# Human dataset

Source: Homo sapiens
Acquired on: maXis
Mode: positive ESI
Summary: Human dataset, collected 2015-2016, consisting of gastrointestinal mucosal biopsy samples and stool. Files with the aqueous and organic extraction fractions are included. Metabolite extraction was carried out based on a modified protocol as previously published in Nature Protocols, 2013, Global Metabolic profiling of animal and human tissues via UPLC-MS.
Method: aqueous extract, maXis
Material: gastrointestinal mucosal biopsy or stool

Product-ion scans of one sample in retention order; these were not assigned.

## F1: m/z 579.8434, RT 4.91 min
133.085 ... 90
144.076 ... 48
155.099 ... 16
166.090 ... 37
177.113 ... 100
178.115 ... 10
188.103 ... 33
210.122 ... 25
221.137 ... 32
277.094 ... 9
481.251 ... 9
523.262 ... 13
557.297 ... 9
569.309 ... 20

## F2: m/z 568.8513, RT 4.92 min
102.066 ... 19
124.080 ... 9
131.071 ... 6
133.085 ... 100
134.087 ... 9
144.077 ... 39
146.093 ... 9
155.097 ... 11
166.089 ... 14
177.112 ... 55
188.103 ... 7
199.126 ... 6
221.139 ... 12
419.218 ... 5

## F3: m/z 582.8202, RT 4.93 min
110.070 ... 2
120.082 ... 2
133.085 ... 11
144.077 ... 9
166.089 ... 7
173.128 ... 2
177.113 ... 10
188.100 ... 4
221.140 ... 4
579.305 ... 5
579.810 ... 7
580.316 ... 3
580.815 ... 4
582.823 ... 100

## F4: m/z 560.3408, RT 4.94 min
89.057 ... 6
102.067 ... 53
117.089 ... 7
124.080 ... 40
129.101 ... 6
133.086 ... 100
134.089 ... 7
146.093 ... 13
155.099 ... 21
168.105 ... 7
175.096 ... 11
177.112 ... 40
178.113 ... 7
221.131 ... 8

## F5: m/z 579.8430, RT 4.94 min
102.067 ... 22
129.104 ... 26
133.086 ... 100
144.076 ... 66
166.090 ... 34
177.112 ... 76
188.103 ... 37
199.097 ... 15
210.112 ... 19
221.137 ... 31
222.139 ... 21
262.121 ... 13
347.173 ... 15
375.186 ... 15

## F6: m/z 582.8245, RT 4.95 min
110.070 ... 8
129.102 ... 6
133.086 ... 17
144.077 ... 11
166.090 ... 8
177.111 ... 9
178.114 ... 6
188.097 ... 5
227.099 ... 7
227.154 ... 5
525.284 ... 6
558.005 ... 6
579.815 ... 6
582.826 ... 100

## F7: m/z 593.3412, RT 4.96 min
102.067 ... 15
124.083 ... 24
133.085 ... 100
144.077 ... 64
146.094 ... 20
155.098 ... 29
166.088 ... 30
175.094 ... 10
177.112 ... 86
188.103 ... 18
199.121 ... 10
221.135 ... 35
287.146 ... 11
567.305 ... 11

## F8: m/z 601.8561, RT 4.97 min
124.078 ... 15
131.072 ... 14
133.086 ... 99
144.077 ... 92
146.095 ... 10
166.089 ... 56
175.097 ... 11
177.112 ... 100
178.114 ... 15
188.104 ... 17
210.119 ... 24
218.097 ... 12
221.138 ... 34
437.244 ... 10

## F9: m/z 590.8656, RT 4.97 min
102.066 ... 16
124.079 ... 17
131.071 ... 6
133.086 ... 100
134.090 ... 7
144.077 ... 33
146.094 ... 10
155.099 ... 15
166.089 ... 23
177.112 ... 59
188.103 ... 12
221.140 ... 18
265.168 ... 6
287.150 ... 5

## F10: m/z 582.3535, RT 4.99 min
102.067 ... 59
117.090 ... 6
124.080 ... 24
131.071 ... 7
133.086 ... 100
134.088 ... 7
146.091 ... 16
155.099 ... 22
159.095 ... 6
168.107 ... 8
177.112 ... 34
178.119 ... 7
201.121 ... 5
221.135 ... 5

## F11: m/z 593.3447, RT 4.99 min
102.067 ... 19
111.071 ... 9
124.081 ... 10
133.085 ... 100
134.091 ... 12
144.076 ... 44
146.091 ... 13
155.097 ... 13
166.090 ... 25
177.112 ... 73
188.103 ... 10
199.128 ... 9
221.139 ... 20
222.139 ... 9

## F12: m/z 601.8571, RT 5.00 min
113.062 ... 9
133.085 ... 100
144.076 ... 70
155.096 ... 9
166.089 ... 37
175.100 ... 12
177.112 ... 68
178.114 ... 9
188.102 ... 28
221.137 ... 23
262.123 ... 12
265.164 ... 10
309.190 ... 9
349.175 ... 9

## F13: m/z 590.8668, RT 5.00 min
102.066 ... 22
124.080 ... 11
131.067 ... 13
133.085 ... 100
144.076 ... 30
146.092 ... 19
155.097 ... 10
166.088 ... 12
175.095 ... 8
177.111 ... 53
178.113 ... 8
210.113 ... 14
221.135 ... 16
419.230 ... 9

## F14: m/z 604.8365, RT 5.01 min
110.069 ... 3
124.076 ... 3
133.086 ... 12
134.092 ... 3
144.077 ... 7
166.092 ... 6
177.113 ... 11
188.106 ... 3
210.118 ... 3
221.138 ... 5
254.145 ... 3
287.140 ... 3
601.818 ... 4
604.837 ... 100

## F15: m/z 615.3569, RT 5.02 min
102.068 ... 37
124.080 ... 19
133.086 ... 100
144.076 ... 64
166.090 ... 34
177.111 ... 89
178.116 ... 13
188.104 ... 24
199.117 ... 12
210.114 ... 14
213.087 ... 15
221.142 ... 24
309.200 ... 12
375.204 ... 13

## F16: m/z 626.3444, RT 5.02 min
120.080 ... 2
133.085 ... 11
144.077 ... 9
166.089 ... 7
177.112 ... 9
188.103 ... 3
221.138 ... 2
541.009 ... 3
623.033 ... 14
623.340 ... 6
623.843 ... 6
624.030 ... 6
624.345 ... 3
626.349 ... 100

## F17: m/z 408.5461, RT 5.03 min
102.066 ... 24
115.074 ... 14
122.063 ... 17
124.080 ... 42
133.086 ... 100
144.077 ... 13
146.096 ... 27
177.112 ... 66
207.054 ... 15
221.140 ... 13
233.065 ... 13
305.165 ... 14
349.176 ... 15
393.206 ... 24

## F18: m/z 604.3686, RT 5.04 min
102.067 ... 45
117.092 ... 5
124.081 ... 25
133.086 ... 100
134.089 ... 11
146.094 ... 13
155.099 ... 15
159.100 ... 5
168.104 ... 5
175.097 ... 5
177.113 ... 44
178.116 ... 5
199.125 ... 4
221.135 ... 7

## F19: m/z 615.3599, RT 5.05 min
102.068 ... 14
124.080 ... 14
131.069 ... 11
133.086 ... 100
134.090 ... 7
144.076 ... 50
146.094 ... 9
155.098 ... 8
166.090 ... 25
177.111 ... 81
178.115 ... 13
188.105 ... 23
221.141 ... 25
265.168 ... 8

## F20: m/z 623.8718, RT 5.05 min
133.086 ... 5
144.077 ... 3
177.113 ... 2
393.971 ... 4
413.977 ... 2
415.975 ... 2
455.988 ... 3
475.995 ... 3
477.990 ... 5
540.008 ... 13
558.016 ... 4
622.032 ... 100

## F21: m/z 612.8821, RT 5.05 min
102.068 ... 34
124.081 ... 18
129.102 ... 13
133.086 ... 100
134.089 ... 13
144.077 ... 43
155.099 ... 20
166.090 ... 33
175.097 ... 16
177.112 ... 90
188.101 ... 13
199.121 ... 13
210.118 ... 12
221.141 ... 24

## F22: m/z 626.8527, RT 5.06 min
110.070 ... 4
129.104 ... 4
133.087 ... 18
144.079 ... 9
166.089 ... 11
177.112 ... 15
188.102 ... 6
210.113 ... 4
623.027 ... 5
623.860 ... 7
624.032 ... 18
624.342 ... 6
625.043 ... 5
626.851 ... 100

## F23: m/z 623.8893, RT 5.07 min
133.090 ... 4
177.117 ... 2
393.983 ... 3
413.988 ... 3
456.002 ... 3
476.010 ... 4
478.004 ... 6
540.023 ... 13
558.034 ... 6
622.049 ... 100

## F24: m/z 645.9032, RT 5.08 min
102.069 ... 13
117.095 ... 9
124.082 ... 9
131.074 ... 8
133.089 ... 100
144.081 ... 68
166.095 ... 63
175.102 ... 9
177.117 ... 85
178.123 ... 10
188.107 ... 37
210.123 ... 14
221.145 ... 34
232.135 ... 10

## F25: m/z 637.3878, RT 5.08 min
102.070 ... 18
124.083 ... 14
131.075 ... 7
133.090 ... 100
134.092 ... 11
144.081 ... 40
146.098 ... 9
155.103 ... 11
166.095 ... 25
175.100 ... 8
177.117 ... 66
178.121 ... 7
188.107 ... 9
221.145 ... 24

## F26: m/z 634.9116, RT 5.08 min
102.069 ... 20
117.095 ... 8
124.084 ... 18
131.075 ... 8
133.090 ... 100
134.095 ... 7
144.082 ... 37
146.099 ... 8
155.104 ... 17
166.095 ... 23
175.101 ... 9
177.118 ... 74
188.109 ... 14
221.144 ... 25

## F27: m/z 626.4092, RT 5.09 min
102.072 ... 41
111.077 ... 8
117.095 ... 9
124.085 ... 31
131.076 ... 6
133.092 ... 100
134.095 ... 6
146.100 ... 20
155.106 ... 13
177.121 ... 43
221.150 ... 9
541.028 ... 8
623.061 ... 53
624.064 ... 27

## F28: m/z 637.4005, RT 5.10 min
102.072 ... 13
122.069 ... 6
129.108 ... 7
133.091 ... 100
134.095 ... 13
144.083 ... 33
146.100 ... 7
155.106 ... 11
166.098 ... 25
175.103 ... 7
177.121 ... 64
178.124 ... 8
188.112 ... 12
221.149 ... 14

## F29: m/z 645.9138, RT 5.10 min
124.087 ... 10
129.108 ... 9
131.077 ... 14
133.093 ... 100
134.096 ... 13
144.083 ... 69
146.102 ... 9
166.096 ... 57
177.120 ... 94
188.111 ... 33
210.127 ... 15
221.151 ... 44
569.352 ... 10
644.039 ... 9

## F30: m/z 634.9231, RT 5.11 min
102.072 ... 19
113.066 ... 8
124.086 ... 9
133.092 ... 100
134.094 ... 10
144.084 ... 39
146.101 ... 14
155.105 ... 16
166.097 ... 22
177.119 ... 55
188.110 ... 15
199.137 ... 12
221.150 ... 26
265.179 ... 13

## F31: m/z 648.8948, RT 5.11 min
102.070 ... 5
124.086 ... 10
133.091 ... 38
144.085 ... 25
146.100 ... 4
155.103 ... 6
166.098 ... 14
177.119 ... 18
188.116 ... 7
199.132 ... 6
221.152 ... 8
645.874 ... 6
646.394 ... 5
648.896 ... 100

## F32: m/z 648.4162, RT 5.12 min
102.072 ... 30
117.096 ... 4
124.086 ... 25
131.076 ... 5
133.092 ... 100
134.095 ... 7
144.084 ... 6
146.101 ... 21
155.105 ... 24
166.099 ... 4
175.104 ... 6
177.120 ... 50
199.133 ... 7
221.149 ... 9

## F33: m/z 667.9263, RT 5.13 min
102.072 ... 13
117.095 ... 10
131.076 ... 11
133.091 ... 100
144.083 ... 84
146.101 ... 10
166.097 ... 82
177.120 ... 94
188.112 ... 42
210.126 ... 13
221.149 ... 46
232.140 ... 9
265.176 ... 14
309.201 ... 9

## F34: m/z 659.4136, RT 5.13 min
102.072 ... 16
124.085 ... 10
133.092 ... 100
144.083 ... 47
146.100 ... 12
155.105 ... 13
166.097 ... 31
175.103 ... 9
177.119 ... 68
178.123 ... 7
188.110 ... 11
199.135 ... 8
221.148 ... 26
265.176 ... 8

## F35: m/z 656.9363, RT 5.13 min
102.071 ... 14
124.085 ... 15
133.091 ... 100
144.083 ... 35
146.101 ... 11
155.106 ... 16
166.097 ... 20
175.104 ... 7
177.121 ... 72
178.123 ... 7
188.112 ... 8
199.135 ... 8
221.149 ... 18
265.175 ... 6

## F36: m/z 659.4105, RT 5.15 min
102.072 ... 12
124.084 ... 9
131.075 ... 11
133.091 ... 100
134.095 ... 9
144.083 ... 37
155.107 ... 7
166.097 ... 21
175.102 ... 6
177.119 ... 56
178.121 ... 8
188.111 ... 9
199.132 ... 8
221.148 ... 20

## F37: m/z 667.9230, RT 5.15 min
102.071 ... 14
133.091 ... 100
144.083 ... 62
146.099 ... 10
155.107 ... 10
166.096 ... 41
175.105 ... 9
177.120 ... 72
178.122 ... 15
188.112 ... 28
221.147 ... 18
232.139 ... 10
265.169 ... 10
622.050 ... 12

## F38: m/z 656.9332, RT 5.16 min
102.071 ... 15
117.096 ... 8
122.072 ... 7
124.084 ... 17
133.091 ... 100
144.082 ... 39
146.099 ... 14
155.106 ... 11
166.096 ... 27
177.120 ... 76
178.126 ... 10
188.110 ... 13
199.134 ... 10
221.150 ... 15

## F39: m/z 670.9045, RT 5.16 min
102.070 ... 23
124.084 ... 24
133.091 ... 100
134.097 ... 7
144.082 ... 11
146.099 ... 18
155.106 ... 22
166.097 ... 6
168.111 ... 9
175.102 ... 10
177.119 ... 78
178.120 ... 6
221.148 ... 12
670.904 ... 81

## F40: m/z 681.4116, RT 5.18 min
102.069 ... 10
124.083 ... 10
133.089 ... 100
134.093 ... 10
144.080 ... 51
155.102 ... 12
166.093 ... 33
175.100 ... 11
177.116 ... 75
178.120 ... 7
188.108 ... 18
210.120 ... 10
221.143 ... 19
287.153 ... 6

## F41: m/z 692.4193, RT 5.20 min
102.070 ... 4
124.084 ... 4
133.091 ... 27
144.082 ... 15
155.105 ... 5
166.097 ... 10
177.119 ... 19
188.110 ... 6
210.123 ... 3
221.147 ... 6
689.403 ... 5
689.915 ... 4
690.409 ... 5
692.415 ... 100

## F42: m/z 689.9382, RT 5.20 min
102.071 ... 13
124.086 ... 11
131.076 ... 9
133.091 ... 100
134.095 ... 8
144.083 ... 26
146.099 ... 10
155.105 ... 16
166.096 ... 14
175.102 ... 8
177.119 ... 61
178.120 ... 8
188.111 ... 14
221.148 ... 17

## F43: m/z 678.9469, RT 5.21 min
102.071 ... 22
110.076 ... 20
124.083 ... 19
131.076 ... 16
133.092 ... 100
144.083 ... 52
155.104 ... 22
157.110 ... 13
166.095 ... 25
175.098 ... 12
177.119 ... 74
178.122 ... 13
221.149 ... 27
265.175 ... 12

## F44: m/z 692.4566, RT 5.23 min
102.072 ... 41
111.078 ... 8
113.064 ... 7
120.090 ... 7
124.088 ... 27
129.110 ... 8
133.093 ... 100
134.096 ... 10
144.084 ... 6
146.101 ... 23
155.107 ... 30
175.106 ... 6
177.121 ... 55
221.150 ... 13

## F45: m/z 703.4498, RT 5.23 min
102.073 ... 15
124.089 ... 8
129.109 ... 13
133.093 ... 100
134.096 ... 8
144.085 ... 45
155.106 ... 10
166.099 ... 30
177.122 ... 62
188.113 ... 14
210.128 ... 9
221.151 ... 18
260.123 ... 8
265.178 ... 10

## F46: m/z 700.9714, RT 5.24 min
102.074 ... 14
124.086 ... 12
129.111 ... 10
133.093 ... 100
144.085 ... 34
146.103 ... 9
155.106 ... 14
166.098 ... 17
175.104 ... 7
177.122 ... 54
188.113 ... 10
199.135 ... 9
210.129 ... 5
221.151 ... 15

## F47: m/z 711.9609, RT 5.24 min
104.058 ... 25
110.079 ... 25
129.109 ... 94
133.093 ... 100
136.083 ... 44
144.085 ... 51
149.081 ... 31
166.099 ... 25
177.122 ... 80
187.154 ... 55
201.135 ... 30
210.130 ... 24
215.153 ... 27
260.123 ... 66

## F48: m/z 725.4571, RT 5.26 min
102.072 ... 10
124.085 ... 9
131.076 ... 9
133.092 ... 100
134.095 ... 9
144.083 ... 45
146.099 ... 8
155.106 ... 11
166.098 ... 25
177.120 ... 76
178.123 ... 12
188.113 ... 19
221.149 ... 19
265.176 ... 8

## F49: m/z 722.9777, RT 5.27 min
102.071 ... 19
124.085 ... 14
131.078 ... 8
133.092 ... 100
144.083 ... 31
146.100 ... 16
155.105 ... 12
166.098 ... 26
175.105 ... 8
177.120 ... 67
178.123 ... 8
188.112 ... 9
199.136 ... 9
221.149 ... 25

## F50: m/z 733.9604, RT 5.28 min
120.085 ... 54
129.107 ... 100
133.091 ... 75
136.081 ... 77
144.082 ... 54
166.094 ... 61
172.120 ... 54
177.117 ... 62
212.110 ... 23
217.145 ... 100
223.116 ... 22
226.127 ... 22
227.112 ... 21
244.139 ... 22

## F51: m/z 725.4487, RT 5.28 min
102.071 ... 13
131.075 ... 18
133.091 ... 100
144.082 ... 62
155.103 ... 19
166.095 ... 49
177.118 ... 88
178.123 ... 16
188.111 ... 16
199.102 ... 11
199.126 ... 11
210.125 ... 13
221.147 ... 23
232.134 ... 16

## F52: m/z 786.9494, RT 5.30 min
120.086 ... 36
129.107 ... 82
136.080 ... 76
166.092 ... 48
172.121 ... 68
212.110 ... 32
217.145 ... 100
218.147 ... 20
223.114 ... 21
227.111 ... 23
230.121 ... 23
244.140 ... 20
245.140 ... 21
297.202 ... 24

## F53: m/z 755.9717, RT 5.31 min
102.071 ... 8
124.084 ... 8
133.090 ... 100
134.093 ... 10
144.081 ... 49
155.105 ... 9
166.095 ... 57
175.103 ... 8
177.119 ... 87
178.122 ... 8
188.109 ... 32
210.125 ... 17
221.144 ... 30
232.136 ... 11

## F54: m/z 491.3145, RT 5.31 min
102.071 ... 54
111.077 ... 6
117.094 ... 4
124.084 ... 29
131.071 ... 8
133.090 ... 100
134.094 ... 5
146.099 ... 14
155.103 ... 21
175.103 ... 5
177.118 ... 45
178.119 ... 4
221.145 ... 6
233.081 ... 5

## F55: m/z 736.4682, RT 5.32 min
102.070 ... 27
120.085 ... 46
124.084 ... 22
129.105 ... 67
133.090 ... 100
136.080 ... 49
155.105 ... 28
166.092 ... 23
172.120 ... 38
177.117 ... 64
212.110 ... 24
217.144 ... 59
226.124 ... 23
270.155 ... 19

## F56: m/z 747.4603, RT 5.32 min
102.070 ... 8
110.075 ... 8
120.085 ... 10
124.085 ... 9
133.090 ... 100
134.093 ... 13
144.082 ... 61
155.105 ... 15
166.095 ... 40
177.118 ... 61
188.107 ... 15
210.124 ... 9
221.145 ... 27
265.176 ... 15

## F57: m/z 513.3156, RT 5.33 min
102.070 ... 37
124.084 ... 23
131.075 ... 8
133.090 ... 100
144.081 ... 26
146.097 ... 23
155.102 ... 13
166.095 ... 12
177.118 ... 65
221.144 ... 11
393.220 ... 11
437.245 ... 11
481.274 ... 11
511.282 ... 8

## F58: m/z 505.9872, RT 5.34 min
89.064 ... 5
102.070 ... 52
124.083 ... 40
131.072 ... 4
133.089 ... 100
134.093 ... 5
146.098 ... 17
152.065 ... 4
155.103 ... 11
166.093 ... 5
168.111 ... 4
177.117 ... 47
178.119 ... 6
221.145 ... 7

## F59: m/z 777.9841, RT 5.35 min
110.073 ... 16
129.106 ... 24
133.090 ... 100
136.079 ... 12
144.081 ... 71
166.096 ... 43
177.117 ... 90
187.150 ... 14
188.109 ... 33
210.122 ... 31
215.146 ... 11
221.144 ... 31
232.133 ... 13
260.112 ... 23

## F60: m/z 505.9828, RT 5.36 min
102.068 ... 47
111.076 ... 8
115.078 ... 4
117.093 ... 4
124.082 ... 34
131.072 ... 4
133.088 ... 100
134.089 ... 5
146.096 ... 15
152.058 ... 5
155.103 ... 10
175.099 ... 5
177.115 ... 26
221.142 ... 6

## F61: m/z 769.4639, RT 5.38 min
110.072 ... 49
120.083 ... 75
129.104 ... 100
133.088 ... 58
136.079 ... 96
144.078 ... 33
166.089 ... 68
177.115 ... 62
216.103 ... 25
221.143 ... 26
223.159 ... 27
226.121 ... 26
233.165 ... 30
235.118 ... 26

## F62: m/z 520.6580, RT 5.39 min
102.068 ... 45
111.076 ... 5
115.076 ... 6
117.091 ... 5
124.082 ... 34
131.072 ... 5
133.088 ... 100
134.091 ... 6
146.096 ... 17
155.102 ... 15
168.111 ... 5
177.115 ... 51
178.118 ... 4
221.143 ... 7

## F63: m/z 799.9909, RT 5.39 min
104.054 ... 24
110.072 ... 37
120.082 ... 92
129.104 ... 58
133.088 ... 36
136.078 ... 100
144.080 ... 23
166.089 ... 73
177.115 ... 30
185.095 ... 23
216.101 ... 18
237.135 ... 21
292.084 ... 18
465.139 ... 20

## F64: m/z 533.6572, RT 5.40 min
102.069 ... 47
111.074 ... 6
117.092 ... 5
124.082 ... 26
131.070 ... 5
133.088 ... 100
134.091 ... 10
144.079 ... 9
146.096 ... 22
155.102 ... 10
166.092 ... 8
175.096 ... 5
177.116 ... 63
221.143 ... 13

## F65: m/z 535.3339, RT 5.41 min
102.069 ... 58
111.073 ... 5
115.077 ... 4
117.093 ... 5
124.082 ... 32
131.069 ... 5
133.088 ... 100
134.090 ... 6
144.080 ... 4
146.096 ... 14
155.102 ... 17
175.099 ... 4
177.115 ... 49
221.141 ... 5

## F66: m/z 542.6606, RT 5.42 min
102.069 ... 37
124.082 ... 24
133.088 ... 100
134.091 ... 7
144.079 ... 24
146.096 ... 18
155.100 ... 17
166.092 ... 13
177.115 ... 59
221.140 ... 15
349.189 ... 6
393.219 ... 11
437.242 ... 8
481.273 ... 11

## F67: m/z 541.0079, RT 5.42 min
102.069 ... 28
124.082 ... 28
133.088 ... 100
134.090 ... 9
144.079 ... 25
146.096 ... 18
155.101 ... 12
166.092 ... 11
175.099 ... 8
177.115 ... 64
221.142 ... 11
349.189 ... 12
481.270 ... 9
525.297 ... 9

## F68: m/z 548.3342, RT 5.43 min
102.068 ... 32
124.083 ... 15
133.088 ... 100
139.051 ... 11
144.079 ... 49
146.097 ... 12
152.061 ... 14
166.093 ... 42
174.076 ... 14
177.115 ... 79
178.119 ... 12
188.108 ... 13
196.092 ... 11
221.142 ... 19

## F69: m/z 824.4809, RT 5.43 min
120.084 ... 7
129.104 ... 6
133.087 ... 26
136.077 ... 6
144.079 ... 13
166.093 ... 14
177.115 ... 20
188.107 ... 6
210.121 ... 5
221.142 ... 8
821.448 ... 4
821.484 ... 5
821.968 ... 7
824.480 ... 100

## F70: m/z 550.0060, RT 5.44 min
102.069 ... 42
111.074 ... 6
124.083 ... 32
133.088 ... 100
134.090 ... 6
144.080 ... 11
146.096 ... 14
155.101 ... 19
166.093 ... 8
175.098 ... 5
177.115 ... 45
178.118 ... 6
188.110 ... 6
221.145 ... 6

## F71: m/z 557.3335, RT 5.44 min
102.069 ... 37
124.082 ... 28
133.088 ... 100
144.079 ... 25
146.096 ... 18
155.101 ... 13
166.093 ... 18
168.109 ... 8
177.115 ... 67
221.143 ... 16
393.219 ... 12
437.241 ... 10
555.311 ... 9
555.648 ... 9

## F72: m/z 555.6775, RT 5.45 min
102.069 ... 38
124.082 ... 30
133.088 ... 100
134.091 ... 8
144.079 ... 27
146.096 ... 26
155.102 ... 10
166.094 ... 14
177.116 ... 71
221.142 ... 16
349.191 ... 8
393.216 ... 9
437.245 ... 10
481.272 ... 9

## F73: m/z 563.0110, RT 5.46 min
102.069 ... 20
124.082 ... 14
133.088 ... 100
144.079 ... 59
152.062 ... 13
155.100 ... 10
166.093 ... 46
174.076 ... 11
177.115 ... 73
188.107 ... 24
196.089 ... 12
221.141 ... 23
232.135 ... 11
481.273 ... 10

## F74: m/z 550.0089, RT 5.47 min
102.068 ... 54
111.075 ... 9
117.094 ... 8
124.082 ... 34
131.072 ... 7
133.088 ... 100
134.092 ... 10
144.082 ... 5
146.096 ... 20
155.101 ... 11
175.098 ... 6
177.115 ... 43
178.119 ... 9
221.143 ... 7

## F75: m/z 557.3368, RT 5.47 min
102.069 ... 43
111.076 ... 9
124.082 ... 28
133.088 ... 100
144.078 ... 29
146.095 ... 29
155.102 ... 27
166.093 ... 13
177.115 ... 73
221.143 ... 18
349.188 ... 10
393.218 ... 9
481.273 ... 10
525.302 ... 9

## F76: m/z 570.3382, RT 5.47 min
102.069 ... 25
124.082 ... 22
133.088 ... 100
144.079 ... 33
146.096 ... 16
155.101 ... 16
166.093 ... 20
168.109 ... 11
177.115 ... 65
178.118 ... 7
188.106 ... 11
221.143 ... 18
393.217 ... 8
525.297 ... 8

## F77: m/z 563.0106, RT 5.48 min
102.069 ... 39
111.074 ... 5
124.082 ... 37
131.073 ... 9
133.088 ... 100
134.091 ... 8
144.079 ... 11
146.096 ... 17
155.102 ... 17
166.091 ... 5
168.108 ... 5
177.115 ... 51
178.120 ... 6
221.140 ... 6

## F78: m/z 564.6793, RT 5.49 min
102.068 ... 76
111.073 ... 4
117.091 ... 5
124.081 ... 44
131.070 ... 6
133.087 ... 100
134.089 ... 8
144.079 ... 12
146.094 ... 25
155.100 ... 18
159.101 ... 5
175.097 ... 9
177.113 ... 53
221.139 ... 11

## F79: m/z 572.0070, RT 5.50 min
102.068 ... 36
124.081 ... 37
133.086 ... 100
134.090 ... 13
144.076 ... 37
146.095 ... 15
155.100 ... 13
166.091 ... 15
168.108 ... 15
177.113 ... 62
221.140 ... 13
349.182 ... 11
437.238 ... 8
569.320 ... 9

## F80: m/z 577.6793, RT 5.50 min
102.067 ... 30
117.093 ... 6
124.081 ... 27
131.067 ... 6
133.087 ... 100
144.077 ... 37
146.094 ... 26
155.099 ... 20
166.092 ... 23
175.097 ... 6
177.113 ... 64
188.105 ... 8
221.139 ... 15
463.260 ... 6

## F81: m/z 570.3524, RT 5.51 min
102.067 ... 35
124.082 ... 22
133.086 ... 100
134.090 ... 13
144.078 ... 20
146.095 ... 23
166.092 ... 12
168.109 ... 7
177.113 ... 72
188.103 ... 9
210.115 ... 6
221.138 ... 19
393.219 ... 8
481.263 ... 8

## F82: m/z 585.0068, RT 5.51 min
102.067 ... 24
124.080 ... 23
133.086 ... 100
144.077 ... 35
146.094 ... 21
155.099 ... 9
166.090 ... 25
177.113 ... 64
188.106 ... 17
221.139 ... 15
349.189 ... 7
393.214 ... 8
481.262 ... 7
569.323 ... 11

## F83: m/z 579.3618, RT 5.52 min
102.069 ... 39
117.093 ... 5
124.083 ... 34
133.088 ... 100
134.091 ... 7
144.078 ... 5
146.096 ... 13
155.101 ... 13
166.093 ... 5
175.100 ... 7
177.115 ... 45
178.119 ... 7
188.105 ... 5
221.142 ... 8

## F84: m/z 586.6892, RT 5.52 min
102.068 ... 42
124.083 ... 38
133.088 ... 100
144.079 ... 33
146.096 ... 29
155.102 ... 14
166.094 ... 18
168.109 ... 9
177.115 ... 65
188.105 ... 11
221.143 ... 21
437.242 ... 9
569.324 ... 9
584.993 ... 11

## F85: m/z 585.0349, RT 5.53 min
102.069 ... 36
124.083 ... 18
133.088 ... 100
144.079 ... 33
146.095 ... 24
155.102 ... 9
166.092 ... 25
168.108 ... 9
177.116 ... 66
178.117 ... 10
188.108 ... 10
221.143 ... 18
481.263 ... 8
569.322 ... 9

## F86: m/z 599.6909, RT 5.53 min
102.068 ... 20
124.083 ... 16
133.088 ... 100
134.093 ... 11
138.035 ... 15
144.079 ... 60
146.095 ... 20
155.102 ... 14
166.093 ... 46
177.116 ... 87
188.106 ... 16
210.121 ... 13
221.142 ... 22
331.180 ... 12

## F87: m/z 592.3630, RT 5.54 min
102.068 ... 31
124.083 ... 23
131.071 ... 6
133.088 ... 100
134.089 ... 8
144.079 ... 19
146.095 ... 18
155.102 ... 14
166.093 ... 13
168.111 ... 6
177.115 ... 48
178.119 ... 6
188.108 ... 9
221.141 ... 14

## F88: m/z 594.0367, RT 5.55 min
102.069 ... 47
111.074 ... 7
124.083 ... 40
131.071 ... 9
133.088 ... 100
134.092 ... 5
144.079 ... 10
146.096 ... 19
155.101 ... 18
166.093 ... 8
168.110 ... 8
175.100 ... 7
177.115 ... 56
221.143 ... 7

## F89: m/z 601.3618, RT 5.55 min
102.069 ... 33
124.083 ... 31
133.088 ... 100
144.080 ... 30
146.096 ... 16
155.100 ... 16
166.092 ... 21
168.111 ... 12
177.116 ... 64
221.144 ... 16
265.169 ... 9
393.218 ... 9
481.269 ... 9
599.337 ... 11

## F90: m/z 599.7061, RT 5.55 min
102.069 ... 22
124.082 ... 26
133.088 ... 100
134.091 ... 9
144.079 ... 40
146.095 ... 17
155.102 ... 23
166.092 ... 20
168.110 ... 10
177.115 ... 57
178.119 ... 9
188.108 ... 10
221.143 ... 14
393.214 ... 12

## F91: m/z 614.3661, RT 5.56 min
102.071 ... 23
124.081 ... 23
131.067 ... 14
133.089 ... 95
144.079 ... 100
146.095 ... 14
166.093 ... 60
177.115 ... 77
188.106 ... 39
210.120 ... 21
221.141 ... 24
232.133 ... 22
233.070 ... 13
254.145 ... 13
